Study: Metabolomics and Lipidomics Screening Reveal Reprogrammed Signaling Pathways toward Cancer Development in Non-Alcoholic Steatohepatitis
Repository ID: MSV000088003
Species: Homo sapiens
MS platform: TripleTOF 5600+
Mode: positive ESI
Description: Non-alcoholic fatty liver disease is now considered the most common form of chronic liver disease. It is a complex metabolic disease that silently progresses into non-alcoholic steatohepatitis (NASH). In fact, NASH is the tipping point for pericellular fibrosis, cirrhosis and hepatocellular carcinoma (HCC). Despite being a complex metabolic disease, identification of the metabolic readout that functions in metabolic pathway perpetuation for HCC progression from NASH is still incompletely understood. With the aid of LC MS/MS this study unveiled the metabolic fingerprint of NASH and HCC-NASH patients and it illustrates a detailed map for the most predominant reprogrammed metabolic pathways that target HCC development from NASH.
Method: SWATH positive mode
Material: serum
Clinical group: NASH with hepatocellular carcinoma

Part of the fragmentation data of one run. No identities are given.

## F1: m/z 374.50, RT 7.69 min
mz,intensity
371.221,999
149.021,686
133.085,549
355.068,418
372.221,407
371.107,394
86.058,362
266.997,321
362.239,299
355.195,289
365.157,267
357.071,256
89.058,253
177.112,233
112.894,201
347.123,193
112.075,189
129.055,183
163.097,177
357.148,175
347.726,166
267.995,164

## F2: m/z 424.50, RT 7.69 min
mz,intensity
415.256,999
133.086,514
416.261,420
177.113,284
89.060,280
221.139,117
417.261,113
371.231,72
327.203,72
265.165,68
409.180,57
134.090,54
411.227,54
419.761,52
178.116,51
420.260,46
309.193,41
87.044,37
86.061,36
131.071,33
175.097,31

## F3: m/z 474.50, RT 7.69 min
mz,intensity
453.212,999
455.242,410
454.218,337
472.280,127
456.252,114
467.191,94
459.297,38
133.087,37
341.017,34
457.249,33

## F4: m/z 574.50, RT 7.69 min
mz,intensity
560.331,999
543.306,519
561.326,396
565.286,357
571.276,316
557.255,272
558.290,264
572.343,240
570.361,235
551.207,222
544.308,212
569.285,178
562.322,170
557.337,165
556.347,155
552.327,151
550.325,139
546.217,135
133.085,134
555.225,125
569.798,109
553.243,108

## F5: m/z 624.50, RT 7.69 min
mz,intensity
603.792,999
610.351,921
604.293,880
605.331,724
622.350,626
612.320,617
610.188,516
611.185,461
608.336,444
615.293,435
604.796,404
355.071,367
620.338,355
614.339,336
613.319,328
537.233,308
606.343,301
612.189,281
588.372,252
607.359,250
619.313,240
622.770,235

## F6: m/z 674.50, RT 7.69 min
mz,intensity
667.411,999
666.382,952
657.274,790
652.361,738
649.370,561
653.378,479
668.374,478
663.379,454
671.346,405
658.346,371
654.348,345
672.346,337
659.278,323
651.353,299
669.380,292
650.376,288
656.341,285
641.388,234
655.268,207
670.349,201
642.405,180
664.371,175

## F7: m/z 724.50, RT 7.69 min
mz,intensity
707.409,999
708.412,481
685.430,480
709.418,393
721.375,296
705.379,277
704.321,273
711.422,206
701.299,203
722.403,172
710.409,170
686.423,158
715.394,136
703.311,133
712.366,119
706.371,117
704.931,113
713.415,112
717.308,109
710.350,107
697.426,107
698.435,104

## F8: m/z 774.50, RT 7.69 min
mz,intensity
753.424,999
765.403,726
767.425,679
754.408,413
766.414,333
768.430,318
751.428,292
763.431,265
750.430,236
755.441,209
760.373,204
758.450,204
753.982,197
769.432,196
756.415,194
764.453,192
757.438,179
741.453,159
751.919,151
739.449,146
752.391,142
752.466,141

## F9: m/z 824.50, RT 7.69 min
mz,intensity
818.480,999
808.496,608
819.475,465
809.509,396
816.462,327
820.493,324
810.499,260
806.479,218
796.495,216
803.436,176
807.445,173
804.467,166
817.467,156
792.443,150
812.468,149
815.415,132
805.456,131
811.464,118
797.516,113
808.397,108
819.332,104
813.457,104

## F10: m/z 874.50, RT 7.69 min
mz,intensity
860.489,999
838.506,552
861.494,483
864.462,442
854.504,397
862.492,275
839.503,244
865.478,212
852.500,158
855.493,157
851.385,149
872.449,135
853.526,131
863.493,115
840.517,111
866.504,97
871.438,85
856.504,84
853.415,77
870.476,76
868.522,75
872.517,75

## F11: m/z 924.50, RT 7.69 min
mz,intensity
908.486,999
905.539,621
909.484,460
906.538,434
907.569,334
903.467,325
902.504,293
917.487,281
922.460,275
907.272,255
920.542,235
914.422,218
916.524,211
860.491,204
908.032,203
911.486,202
884.516,198
906.472,194
918.452,179
861.520,159
918.502,156
920.456,156

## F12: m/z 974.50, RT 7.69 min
mz,intensity
971.553,999
972.550,592
949.566,403
950.569,322
953.516,264
961.509,215
959.560,212
954.191,206
954.519,195
953.861,192
965.573,191
951.559,170
966.550,138
967.851,138
962.514,126
962.206,126
968.484,119
967.533,116
966.845,99
952.489,98
960.560,88
963.544,86

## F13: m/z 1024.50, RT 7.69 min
mz,intensity
1003.549,999
1005.543,863
1006.536,478
1004.558,438
1007.546,271
1001.570,262
1019.566,257
1020.547,250
1021.525,234
1017.606,150
1013.585,146
1016.568,133
1011.504,126
1018.505,122
1002.569,118
1008.558,117
1014.549,115
1022.523,107
1012.596,106
1017.525,98
1017.350,94
1003.905,94

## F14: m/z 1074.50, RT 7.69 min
mz,intensity
869.324,999
740.290,896
1057.626,383
1058.625,364
926.368,358
1070.596,349
1072.605,348
741.285,329
870.327,314
1056.623,269
1071.197,230
852.294,207
611.243,182
908.308,177
1060.547,172
1061.645,153
1055.647,152
1062.590,145
870.374,140
742.291,137
928.353,135
1060.653,135

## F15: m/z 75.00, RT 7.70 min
mz,intensity
59.051,999
69.045,374
58.027,125
53.003,119
61.043,112
61.032,79
60.081,66
53.039,53
73.067,53
56.047,42
70.060,38
51.023,36

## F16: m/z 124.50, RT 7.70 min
mz,intensity
118.085,999
58.064,953
59.048,326
59.071,287
73.064,283
65.037,239
77.037,137
121.032,137
119.089,130
55.053,118
91.052,112
79.054,110
121.091,109
70.064,101
84.042,101
114.091,95
72.080,85
84.077,84
109.012,82
117.082,79
89.061,74
67.053,73

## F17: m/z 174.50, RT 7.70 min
mz,intensity
149.022,999
163.040,710
162.111,694
135.042,664
73.065,291
161.098,285
170.096,273
135.104,261
172.107,247
84.958,227
117.066,221
115.051,220
69.068,219
171.099,218
120.079,201
77.039,198
95.084,194
105.068,194
152.069,193
152.139,193
158.090,190
165.083,188

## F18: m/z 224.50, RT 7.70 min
mz,intensity
216.159,999
100.076,543
149.023,479
205.158,387
220.181,217
212.133,174
165.055,163
217.160,160
130.050,149
134.057,141
145.103,139
159.065,137
129.069,123
219.175,122
222.115,115
215.129,115
177.053,115
121.063,105
188.069,103
178.128,103
93.069,96
69.072,94

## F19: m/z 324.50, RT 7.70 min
mz,intensity
133.087,999
289.124,879
305.149,833
130.064,811
303.137,797
301.142,778
177.111,764
197.926,740
321.144,697
241.160,573
283.178,523
217.099,517
151.097,502
319.123,468
317.112,450
187.083,440
304.128,439
309.182,426
131.074,423
199.170,411
321.177,401
271.108,399

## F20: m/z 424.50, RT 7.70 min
mz,intensity
415.253,999
133.085,489
416.258,441
177.112,270
89.059,263
417.260,108
221.137,100
371.226,78
327.201,75
419.758,66
265.162,57
409.182,56
134.088,48
178.114,45
411.228,43
420.262,41
419.263,36
309.192,35
87.043,31
131.070,31

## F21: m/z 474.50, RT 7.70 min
mz,intensity
453.209,999
455.244,419
454.215,332
472.275,163
456.249,140
467.188,92
462.283,54
457.241,51
445.121,44
133.084,40
459.291,38
469.207,38
460.284,35
341.016,30

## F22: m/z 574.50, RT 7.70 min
mz,intensity
560.332,999
561.329,512
557.273,508
543.304,476
565.289,360
572.330,330
571.271,314
558.276,254
570.357,247
551.219,217
566.304,202
562.322,201
571.362,173
544.313,171
556.346,168
564.334,168
552.324,168
569.807,158
550.337,154
569.316,138
133.086,134
546.214,133

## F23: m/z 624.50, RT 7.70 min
mz,intensity
603.794,999
604.294,875
574.297,376
615.282,360
604.796,335
445.252,319
614.782,274
605.313,261
622.772,245
610.184,165
622.356,154
612.314,153
403.157,153
611.186,143
610.350,141
431.156,136
575.292,122
606.336,119
120.080,117
446.251,111
284.088,109
544.242,101

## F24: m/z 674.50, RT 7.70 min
mz,intensity
666.385,999
667.410,934
649.366,668
663.370,565
671.335,504
653.380,478
659.293,444
652.370,410
657.285,404
672.358,380
654.338,343
670.376,314
650.377,306
658.371,296
668.365,286
656.402,256
662.369,248
668.423,246
669.362,242
664.351,237
665.404,225
649.903,215

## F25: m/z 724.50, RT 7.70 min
mz,intensity
707.409,999
685.428,809
708.411,558
709.426,358
710.410,285
686.434,249
721.392,208
697.426,201
711.397,187
704.325,165
703.307,154
698.440,150
701.289,148
705.379,129
687.433,127
701.344,126
706.394,124
716.405,117
704.940,116
702.316,114
667.420,112
712.424,108

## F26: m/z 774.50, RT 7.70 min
mz,intensity
753.414,999
767.424,906
765.418,719
754.403,522
763.432,504
768.428,426
755.422,398
769.418,394
766.405,386
751.424,354
770.432,339
752.456,331
761.349,256
757.441,256
771.435,254
759.431,229
753.483,214
764.461,212
759.229,202
752.935,202
750.437,196
760.249,193

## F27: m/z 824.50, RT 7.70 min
mz,intensity
808.495,999
818.476,930
809.498,422
820.472,386
819.480,366
796.491,320
810.476,293
821.472,288
816.447,272
797.514,258
805.436,230
804.451,226
806.469,198
813.439,191
794.479,189
807.434,176
822.451,170
808.171,158
812.431,158
803.950,150
804.935,139
803.446,139

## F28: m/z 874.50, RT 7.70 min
mz,intensity
860.488,999
861.493,562
838.503,447
864.468,441
854.496,411
862.492,288
852.512,265
855.507,230
839.510,214
865.480,182
863.473,128
851.477,124
866.485,115
850.489,108
851.361,102
874.498,90
859.500,75
858.585,75
834.522,74
870.943,74
870.461,73
856.471,73

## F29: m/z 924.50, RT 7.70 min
mz,intensity
905.533,999
908.490,956
910.484,778
906.532,611
907.481,586
909.491,521
908.273,452
921.530,447
902.495,442
919.458,423
917.498,411
912.462,355
820.423,347
922.524,346
918.470,300
906.240,299
916.955,289
917.418,288
916.446,278
607.594,271
909.887,266
920.487,257

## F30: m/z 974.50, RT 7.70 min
mz,intensity
971.558,999
972.565,585
961.523,264
953.857,218
959.560,209
967.532,180
954.192,180
953.521,173
954.513,170
950.582,154
968.530,120
960.550,120
965.558,95
961.176,93
966.189,90
966.827,88
968.179,83
960.841,83
967.888,81
954.869,81
969.535,74
967.173,67

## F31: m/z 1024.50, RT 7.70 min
mz,intensity
1020.524,999
1005.543,672
1021.524,576
1003.543,552
1006.550,518
1004.549,512
1022.533,264
1019.544,257
1007.561,246
1001.567,159
1002.558,140
1017.545,135
1011.578,90
1022.284,87
1018.532,73
1013.571,70
1008.569,67
1012.512,67
1011.307,64
1011.496,61
1016.532,61
1016.617,58

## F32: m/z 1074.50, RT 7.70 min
mz,intensity
869.330,999
1056.618,834
740.277,819
1072.605,634
926.340,560
1060.639,462
1058.460,412
927.338,385
824.293,347
1054.611,323
1061.662,294
852.313,291
1057.537,284
1057.636,274
1054.801,253
1070.646,247
1072.448,247
741.265,237
1057.381,235
870.330,231
1061.560,225
1067.636,208

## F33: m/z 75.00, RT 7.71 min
mz,intensity
59.049,999
61.039,164
69.044,121
53.002,110
55.053,78
72.045,55
73.064,52
70.065,51
60.049,39
53.040,37

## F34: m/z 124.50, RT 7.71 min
mz,intensity
118.084,999
58.064,601
73.063,291
59.048,279
59.071,235
72.080,134
65.036,115
119.092,115
121.028,112
91.053,97
79.053,90
122.091,87
55.053,87
70.065,82
114.091,78
58.030,72
77.037,70
86.062,56
107.076,56
71.044,53
108.075,53
84.044,52

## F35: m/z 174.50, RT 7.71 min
mz,intensity
162.115,999
135.043,709
149.024,582
91.052,436
158.093,338
81.069,282
133.064,278
129.070,272
135.096,267
115.050,251
84.959,248
120.084,233
145.047,229
73.064,228
59.048,224
121.027,222
137.096,222
107.050,197
69.068,191
160.096,191
172.107,190
157.088,189

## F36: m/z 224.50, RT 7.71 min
mz,intensity
100.077,999
216.162,818
149.024,509
205.161,491
220.183,317
130.050,218
165.056,218
160.092,180
177.056,167
91.054,165
111.119,152
134.062,148
159.070,145
145.101,145
219.178,142
93.071,139
217.165,134
129.069,133
215.131,127
147.079,125
79.054,124
133.094,116

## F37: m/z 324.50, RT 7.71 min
mz,intensity
311.202,999
305.138,890
133.085,879
301.143,870
289.120,853
241.159,749
321.134,730
303.135,615
130.063,603
112.895,563
319.149,561
317.126,544
297.160,543
89.057,530
306.142,502
283.182,453
98.059,450
131.073,445
151.098,444
215.086,432
217.096,423
187.076,418

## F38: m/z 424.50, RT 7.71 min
mz,intensity
415.255,999
133.086,508
416.261,366
177.113,247
89.058,236
417.260,101
221.139,94
419.762,92
409.184,81
371.229,79
134.089,72
327.203,68
265.167,67
309.192,66
411.221,47
420.263,43
419.268,41
175.097,40
86.059,38
397.245,36
178.116,36
401.258,31

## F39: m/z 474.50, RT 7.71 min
mz,intensity
453.209,999
455.241,403
454.215,300
472.276,119
456.253,115
467.192,82
457.248,39
445.120,37
459.292,34
133.086,33
460.289,32
341.016,31

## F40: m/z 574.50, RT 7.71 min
mz,intensity
560.333,999
543.298,506
557.257,467
571.272,458
561.323,435
565.284,388
570.345,357
551.210,302
550.312,269
564.331,230
557.331,224
556.341,208
555.231,207
569.265,206
562.313,200
558.309,199
566.307,185
560.804,183
133.086,179
572.342,165
563.321,164
568.804,157

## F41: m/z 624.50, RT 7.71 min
mz,intensity
603.794,999
604.295,989
574.299,561
614.788,547
604.796,478
445.254,466
615.286,443
622.772,345
605.304,263
431.159,214
403.163,208
544.246,198
575.300,186
284.092,175
120.082,168
615.792,157
610.351,154
562.253,153
446.257,143
302.102,137
610.190,104
612.328,102

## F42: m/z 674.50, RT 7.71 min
mz,intensity
666.382,999
667.397,701
668.373,629
649.366,528
652.359,526
657.287,503
671.345,483
663.392,424
654.333,377
653.382,337
641.385,272
650.374,271
659.275,257
652.742,217
642.404,205
660.363,195
650.897,187
670.368,187
651.378,181
653.238,178
664.378,163
659.874,159

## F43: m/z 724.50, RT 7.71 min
mz,intensity
707.411,999
685.431,619
708.417,471
709.426,312
710.412,295
686.438,215
703.314,213
721.385,198
704.327,191
711.409,187
705.405,184
697.438,174
701.300,173
716.390,126
722.397,125
698.440,120
712.375,114
719.408,106
717.315,106
693.399,103
715.905,101
704.413,90

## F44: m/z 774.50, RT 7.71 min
mz,intensity
769.358,999
753.417,925
768.855,849
765.414,700
767.421,662
754.403,430
758.429,380
769.853,375
770.379,348
768.433,341
766.408,329
757.454,293
750.437,287
751.413,285
752.449,271
763.430,229
753.982,210
755.419,210
764.452,201
760.358,200
645.338,188
771.418,184

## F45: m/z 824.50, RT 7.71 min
mz,intensity
808.490,999
818.460,759
809.493,571
796.494,475
810.487,472
811.466,413
820.499,344
819.477,291
816.442,251
819.348,223
807.447,206
822.465,204
821.505,196
814.430,183
794.485,177
815.428,171
804.460,170
802.371,169
824.488,160
791.443,156
813.442,151
797.503,150

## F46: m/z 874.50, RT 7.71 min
mz,intensity
860.487,999
861.496,534
854.508,486
838.506,359
865.481,320
864.473,282
862.489,263
855.497,250
839.512,222
852.520,174
863.501,122
850.448,112
858.469,106
856.519,106
840.518,103
869.381,103
868.504,90
867.428,86
860.958,85
859.982,77
870.461,75
851.503,74

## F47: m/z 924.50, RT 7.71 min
mz,intensity
908.493,999
904.482,817
905.535,670
906.503,631
909.473,583
907.474,581
922.484,556
918.486,496
903.784,422
910.485,405
903.505,403
905.365,384
897.581,341
909.339,336
919.530,308
912.462,307
916.032,306
921.456,288
905.579,285
913.534,285
910.981,275
916.772,267

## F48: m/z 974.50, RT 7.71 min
mz,intensity
971.564,999
972.554,698
949.573,542
950.582,383
961.524,331
954.179,321
965.562,320
953.854,276
953.519,273
951.573,270
959.554,261
967.547,226
954.525,208
960.557,199
967.187,196
966.566,157
968.862,147
968.188,131
962.520,130
963.556,121
967.861,121
947.545,117

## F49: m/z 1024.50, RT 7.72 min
mz,intensity
1020.513,999
1021.520,552
1003.541,323
1005.544,312
1022.522,222
1006.535,195
1004.535,162
1019.560,98
1007.555,96
1017.555,51
1011.524,46
1010.529,45
1013.553,37
1008.527,35
1009.458,32
1001.582,31

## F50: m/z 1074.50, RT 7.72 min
mz,intensity
869.329,999
740.282,976
1072.613,727
1060.650,574
1056.618,546
741.284,501
870.329,474
926.362,465
1059.491,447
1058.467,374
1057.616,324
1054.587,285
1061.638,274
1071.609,237
1060.481,211
942.425,210
927.357,208
909.356,206
1056.378,199
1061.481,198
1054.503,197
711.275,182

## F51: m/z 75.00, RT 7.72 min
mz,intensity
59.049,999
61.034,244
69.043,225
60.047,105
60.078,71
72.081,69
70.062,60
53.001,52
55.053,49
51.022,44

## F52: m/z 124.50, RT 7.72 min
mz,intensity
118.085,999
58.064,625
59.071,237
59.047,217
73.063,202
121.028,148
65.038,140
72.080,133
77.038,106
91.054,101
70.063,96
122.094,95
109.007,85
108.076,72
107.081,72
84.042,72
69.069,70
86.060,65
117.054,65
109.066,61
103.053,59
122.046,58

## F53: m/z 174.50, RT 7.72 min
mz,intensity
162.112,999
149.024,760
135.044,577
107.051,503
163.041,502
73.065,493
135.108,484
77.039,415
133.066,354
105.071,331
160.096,319
91.054,313
116.068,296
120.081,294
103.048,279
121.027,275
157.092,275
129.069,267
79.055,266
167.107,265
117.067,264
170.104,256

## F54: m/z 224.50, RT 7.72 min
mz,intensity
216.160,999
205.159,720
100.075,707
149.023,599
165.054,287
220.182,285
219.178,240
206.164,198
177.055,193
129.070,192
159.068,189
217.107,182
217.168,181
111.117,177
222.113,172
91.054,167
214.092,161
177.127,160
130.050,151
175.086,149
93.070,148
173.090,132

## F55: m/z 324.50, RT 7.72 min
mz,intensity
133.086,999
311.204,816
321.137,815
319.115,680
303.136,665
301.135,650
304.130,623
289.120,622
241.165,581
130.066,537
89.058,510
317.113,497
241.098,483
195.121,468
305.154,458
283.168,427
197.929,426
285.126,402
292.148,380
322.215,369
263.152,360
259.174,358

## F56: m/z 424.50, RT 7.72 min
mz,intensity
415.256,999
133.087,470
416.262,410
89.060,258
177.114,249
221.140,97
417.259,89
327.202,82
371.230,81
419.759,68
409.186,64
265.163,54
411.223,53
86.061,52
131.072,48
420.263,44
134.091,40
397.248,39
175.099,39
309.194,34
87.046,34
239.150,30

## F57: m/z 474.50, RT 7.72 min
mz,intensity
453.211,999
455.243,398
454.218,311
456.250,135
472.278,110
467.190,80
459.294,55
462.291,55
457.250,45
445.122,44
341.021,41
86.061,39
429.092,37
133.087,37

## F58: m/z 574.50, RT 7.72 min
mz,intensity
560.329,999
543.304,587
565.286,564
561.325,533
571.270,473
558.279,360
557.262,343
551.211,290
557.334,254
570.365,251
133.087,229
544.311,220
566.323,220
562.317,201
564.339,194
550.322,187
568.339,161
569.807,156
521.262,152
549.815,136
553.237,134
572.277,131

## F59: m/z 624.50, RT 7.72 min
mz,intensity
604.295,999
603.793,953
614.785,559
615.284,509
574.297,504
445.252,439
604.798,416
622.772,366
605.304,219
615.789,204
431.156,190
403.159,183
544.243,183
575.298,171
120.080,163
284.088,156
562.252,144
302.098,136
446.253,125
421.171,114
610.336,110
610.186,100

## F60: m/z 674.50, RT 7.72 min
mz,intensity
666.385,999
667.408,753
645.332,645
668.364,623
657.268,572
649.377,524
671.360,499
652.373,462
659.298,382
653.384,351
672.361,315
651.384,308
652.751,300
650.381,241
642.409,232
655.281,223
671.885,220
646.331,215
658.370,214
574.292,213
670.362,205
654.335,203
